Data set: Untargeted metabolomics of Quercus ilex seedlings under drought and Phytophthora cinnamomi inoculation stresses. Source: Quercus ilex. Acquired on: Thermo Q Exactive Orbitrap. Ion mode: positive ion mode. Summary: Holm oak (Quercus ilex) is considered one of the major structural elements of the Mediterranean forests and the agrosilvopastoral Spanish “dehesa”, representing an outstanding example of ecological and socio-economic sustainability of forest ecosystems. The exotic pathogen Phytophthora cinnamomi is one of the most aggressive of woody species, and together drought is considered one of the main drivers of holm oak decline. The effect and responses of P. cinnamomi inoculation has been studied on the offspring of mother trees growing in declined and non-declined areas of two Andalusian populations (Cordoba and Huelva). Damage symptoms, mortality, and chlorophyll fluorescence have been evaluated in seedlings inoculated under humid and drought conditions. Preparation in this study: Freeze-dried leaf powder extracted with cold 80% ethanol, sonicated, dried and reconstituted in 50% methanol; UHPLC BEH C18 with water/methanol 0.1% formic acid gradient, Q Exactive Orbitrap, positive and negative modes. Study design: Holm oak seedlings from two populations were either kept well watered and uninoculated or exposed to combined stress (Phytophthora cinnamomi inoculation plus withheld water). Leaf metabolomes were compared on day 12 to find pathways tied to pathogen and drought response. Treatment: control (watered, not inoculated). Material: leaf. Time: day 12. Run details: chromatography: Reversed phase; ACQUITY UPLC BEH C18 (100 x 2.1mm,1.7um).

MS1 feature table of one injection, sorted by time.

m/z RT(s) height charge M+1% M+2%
267.1562 233 1.6e6 1 13 -
209.0806 234 2.6e6 1 11 -
493.1671 234 2.1e6 1 25 -
317.1015 234 1.7e6 1 16 -
129.0543 234 4.0e6 - - -
156.1016 235 2.0e6 1 10 -
179.0336 236 5.4e6 1 9 -
441.1360 236 5.6e6 1 19 3
288.2165 236 1.9e6 1 17 -
181.0492 236 1.5e6 - - -
260.1853 236 1.3e6 1 14 -
315.0706 237 8.9e6 1 14 2
153.0179 237 3.4e6 1 9 -
551.1362 237 2.2e6 1 22 -
171.0284 237 1.6e6 - - -
449.1621 238 1.6e6 1 19 -
467.1880 238 1.1e7 1 23 4
477.0995 238 4.5e6 1 23 5
462.2325 238 3.3e6 1 25 -
247.1324 238 2.1e6 1 16 -
427.1953 238 1.6e6 1 22 -
472.1441 238 1.4e6 1 28 -
131.0700 238 8.6e6 1 6 -
177.0754 238 3.1e6 1 8 -
281.1467 238 2.9e6 1 15 -
194.1020 238 2.7e6 1 7 -
259.1648 238 2.7e6 1 11 -
427.1567 239 2.0e6 1 19 -
731.1595 239 8.8e6 1 41 11
441.0809 239 5.3e6 1 23 5
134.9962 239 3.6e6 - - -
403.1567 240 1.9e6 1 14 -
344.1335 240 6.8e6 1 18 -
349.0888 240 5.5e6 1 16 -
438.1023 240 2.2e6 1 21 -
451.1225 240 1.7e6 1 22 -
185.0805 241 8.9e6 1 9 -
347.1331 241 2.2e6 1 16 -
581.1646 241 2.2e6 1 34 8
165.0543 241 1.3e6 - - -
211.1301 241 3.3e6 1 13 -
439.1226 241 3.1e6 1 21 -
305.1566 241 2.8e6 1 12 -
135.1165 241 2.6e6 1 11 -
421.1121 241 2.0e6 1 21 -
461.1045 241 1.4e6 1 21 -
300.2012 241 1.3e6 1 14 -
283.1747 241 1.3e6 1 12 -
153.1271 241 5.1e6 1 11 -
281.0992 242 5.8e6 1 12 -
259.1172 242 1.6e6 1 12 -
179.0699 242 1.4e6 1 15 -
116.9857 242 1.3e7 - - -
147.0438 242 3.3e6 1 9 -
125.0387 242 3.1e6 - - -
231.1124 242 2.3e6 1 14 -
317.1015 242 1.4e6 1 21 -
261.0866 242 1.6e6 1 15 -
156.1017 244 7.0e6 1 9 -
351.1545 244 3.0e6 1 19 -
193.0858 244 5.5e6 1 14 7
395.1306 244 3.8e6 1 19 -
485.1281 244 2.9e6 1 26 -
403.1017 244 2.1e6 1 20 -
315.0705 244 1.9e6 1 17 -
197.0808 244 1.5e6 1 13 -
381.1150 244 1.5e6 1 15 -
507.1101 244 1.4e6 1 24 -
390.1751 244 1.4e6 1 16 -
116.9857 244 1.2e7 - - -
169.0492 244 2.3e6 1 9 -
391.1568 244 1.6e6 1 14 -
213.1119 245 1.3e6 1 13 -
315.0106 245 1.7e6 1 16 -
223.1325 245 1.4e6 1 15 -
293.0288 246 1.3e7 1 14 2
184.0965 246 2.2e6 1 10 -
225.1229 246 1.4e6 1 12 -
731.1596 246 1.9e6 1 43 13
385.1464 246 1.5e6 - - -
275.0910 246 2.6e6 1 18 -
438.1023 246 2.3e6 1 21 -
349.0911 247 2.5e6 1 20 -
404.1700 247 1.8e6 - - -
384.1436 247 1.5e6 - - -
449.1622 248 2.0e6 1 17 -
324.1049 248 9.9e6 1 16 -
185.0777 248 6.8e6 1 9 -
319.1495 248 4.0e6 1 16 -
182.0808 248 3.2e6 1 10 -
501.1570 248 3.0e6 1 23 -
140.0703 248 2.6e6 1 8 -
347.1806 248 1.8e6 1 15 -
496.2016 248 1.6e6 1 23 -
284.1124 248 1.3e6 - - -
403.1568 248 1.0e7 1 15 3
398.2014 248 3.4e6 1 20 -
481.1671 248 2.2e6 1 25 -
476.2118 248 1.4e6 1 19 -
127.0751 248 1.3e6 - - -
